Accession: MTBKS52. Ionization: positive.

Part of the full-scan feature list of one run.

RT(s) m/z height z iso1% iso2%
655 1046.570 5.9e1 - - -
655 102.096 6.1e0 - - -
655 295.228 1.3e1 - - -
655 165.993 8.1e0 - - -
656 141.964 7.0e1 - - -
656 1046.550 4.7e1 - - -
656 521.246 2.0e1 - - -
656 113.023 1.0e1 - - -
657 143.963 3.4e1 - - -
657 348.149 6.1e1 - - -
657 111.522 3.0e1 - - -
658 186.964 5.0e1 - - -
658 353.147 2.8e1 - - -
658 100.508 2.9e1 - - -
659 158.969 8.6e1 - - -
659 606.342 2.8e1 - - -
659 100.010 1.0e1 - - -
659 163.145 7.9e0 - - -
659 172.994 4.1e0 - - -
659 317.217 3.9e1 - - -
659 233.163 2.9e1 - - -
659 316.204 1.2e1 - - -
660 553.442 4.3e1 - - -
660 149.137 1.3e1 - - -
660 329.137 9.4e0 - - -
660 168.012 3.0e0 - - -
660 331.142 6.0e1 - - -
660 293.223 9.1e0 - - -
662 139.992 5.1e1 - - -
662 651.367 1.9e1 - - -
662 155.004 2.3e1 - - -
662 112.519 1.9e1 - - -
662 428.898 1.7e1 - - -
663 141.965 6.2e1 - - -
663 184.991 3.4e1 - - -
663 111.983 1.9e1 - - -
663 101.069 1.7e1 - - -
663 100.014 1.2e1 - - -
663 243.879 1.1e1 - - -
664 430.895 2.9e1 - - -
664 652.385 1.8e1 - - -
664 147.979 5.1e0 - - -
664 156.979 8.5e0 - - -
664 135.123 7.1e0 - - -
665 356.289 2.1e1 - - -
665 126.959 7.1e0 - - -
665 101.072 1.6e1 - - -
665 417.216 4.1e0 - - -
666 367.161 3.3e1 - - -
666 141.965 8.4e1 - - -
666 499.331 7.0e1 - - -
666 263.243 5.5e1 - - -
666 703.373 2.1e1 - - -
667 112.018 1.1e2 - - -
667 110.019 4.4e1 - - -
667 661.397 5.7e1 - - -
668 355.290 8.0e1 - - -
668 113.966 5.3e1 - - -
668 140.993 2.1e1 - - -
668 264.230 7.5e0 - - -
668 158.966 8.7e1 - - -
668 115.971 3.4e1 - - -
668 112.965 1.3e1 - - -
668 157.024 1.1e1 - - -
668 172.001 9.1e0 - - -
669 243.888 1.2e1 - - -
669 734.358 8.9e0 - - -
669 139.992 4.3e1 - - -
669 126.982 6.1e0 - - -
670 577.277 4.6e1 - - -
670 140.958 1.0e1 - - -
670 339.180 8.1e0 - - -
670 153.981 8.1e0 - - -
670 109.524 5.1e0 - - -
670 163.989 6.1e0 - - -
671 139.996 4.8e1 - - -
671 460.275 9.5e0 - - -
671 110.019 4.2e1 - - -
671 139.035 6.3e0 - - -
672 158.970 9.3e1 - - -
672 338.279 3.7e1 - - -
672 137.980 1.3e1 - - -
673 480.308 6.8e1 - - -
673 115.967 2.7e1 - - -
673 169.979 1.0e1 - - -
674 337.280 1.3e2 - - -
675 412.214 3.2e1 - - -
675 241.894 2.3e1 - - -
675 145.943 1.5e1 - - -
676 184.997 2.8e1 - - -
676 111.524 2.4e1 - - -
676 578.202 9.4e0 - - -
677 165.994 1.8e1 - - -
678 619.254 4.5e1 - - -
678 521.962 1.4e1 - - -
678 1024.600 3.5e1 - - -
678 155.000 2.4e1 - - -
679 569.246 7.5e1 - - -
679 619.270 5.0e1 - - -
679 281.096 2.3e1 - - -
679 539.738 2.0e1 - - -
679 600.187 1.5e1 - - -
679 117.963 1.3e1 - - -
679 114.972 6.5e0 - - -
679 543.295 1.1e2 - - -
679 469.229 8.1e1 - - -
679 558.173 5.5e1 - - -
679 453.251 3.3e1 - - -
679 259.209 2.2e1 - - -
679 113.025 1.7e1 - - -
679 109.102 1.1e1 - - -
679 567.230 1.0e1 - - -
680 1042.550 3.5e1 - - -
680 1076.507 3.5e1 1 101 -
680 617.259 3.5e1 - - -
680 517.336 2.1e1 - - -
681 539.311 1.1e2 - - -
681 413.232 2.4e1 - - -
681 513.279 1.0e1 - - -
682 499.327 5.3e1 - - -
682 702.384 5.2e1 - - -
682 440.276 2.8e1 - - -
682 229.147 2.3e1 - - -
682 530.310 1.7e1 - - -
682 431.208 6.6e1 - - -
682 406.189 5.9e1 - - -
683 569.242 1.0e2 - - -
683 243.217 7.0e1 - - -
683 141.961 4.8e1 - - -
683 115.966 2.9e1 - - -
683 101.075 1.4e1 - - -
683 542.778 5.3e1 - - -
683 697.425 2.8e1 - - -
683 264.259 9.1e0 - - -
684 113.968 5.6e1 - - -
684 462.281 1.1e1 - - -
684 139.991 3.8e1 - - -
684 525.273 7.9e0 - - -
685 100.511 3.7e1 - - -
685 111.520 2.8e1 - - -
686 182.993 1.6e1 - - -
687 141.969 6.2e1 - - -
687 113.965 5.6e1 - - -
687 144.985 9.1e0 - - -
688 130.977 2.3e1 - - -
688 100.015 9.7e0 - - -
689 275.210 6.8e1 - - -
689 115.970 2.7e1 - - -
690 111.524 3.4e1 - - -
690 113.019 1.7e1 - - -
690 1121.610 1.1e1 - - -
690 102.093 8.1e0 - - -
690 110.020 4.5e1 - - -
690 460.283 4.3e1 - - -
690 357.268 3.2e1 - - -
690 100.011 1.3e1 - - -
690 101.065 1.2e1 - - -
691 562.278 7.3e1 - - -
691 489.171 1.7e1 - - -
691 535.228 4.3e1 - - -
692 113.968 4.3e1 - - -
692 100.509 3.7e1 - - -
692 631.195 2.0e1 - - -
692 523.498 1.4e1 - - -
692 494.329 1.1e1 - - -
693 1148.526 2.3e1 - - -
693 130.972 2.3e1 - - -
694 619.270 3.2e1 - - -
694 423.287 8.8e1 - - -
695 571.253 8.8e1 - - -
695 263.241 1.9e1 - - -
695 139.992 4.7e1 - - -
695 406.287 3.4e1 - - -
695 369.256 1.8e1 - - -
695 128.969 1.6e1 - - -
695 658.228 9.1e0 - - -
696 800.471 5.3e1 - - -
696 113.965 4.8e1 - - -
696 182.980 2.5e1 - - -
696 539.312 1.2e2 - - -
696 569.239 9.4e1 - - -
696 1054.691 3.5e1 - - -
696 573.229 3.4e1 - - -
696 516.341 3.0e1 - - -
696 269.180 2.7e1 - - -
696 113.018 1.7e1 - - -
697 569.249 1.2e2 - - -
697 471.230 8.9e1 - - -
697 405.271 7.8e1 - - -
697 128.949 2.4e1 - - -
697 1046.676 1.8e1 - - -
697 285.112 1.0e1 - - -
697 109.104 9.1e0 - - -
697 542.784 5.8e1 - - -
697 154.998 2.1e1 - - -
697 112.520 1.6e1 - - -
698 544.290 1.1e2 - - -
698 511.263 1.1e2 - - -
698 243.216 7.4e1 - - -
698 406.187 4.5e1 - - -
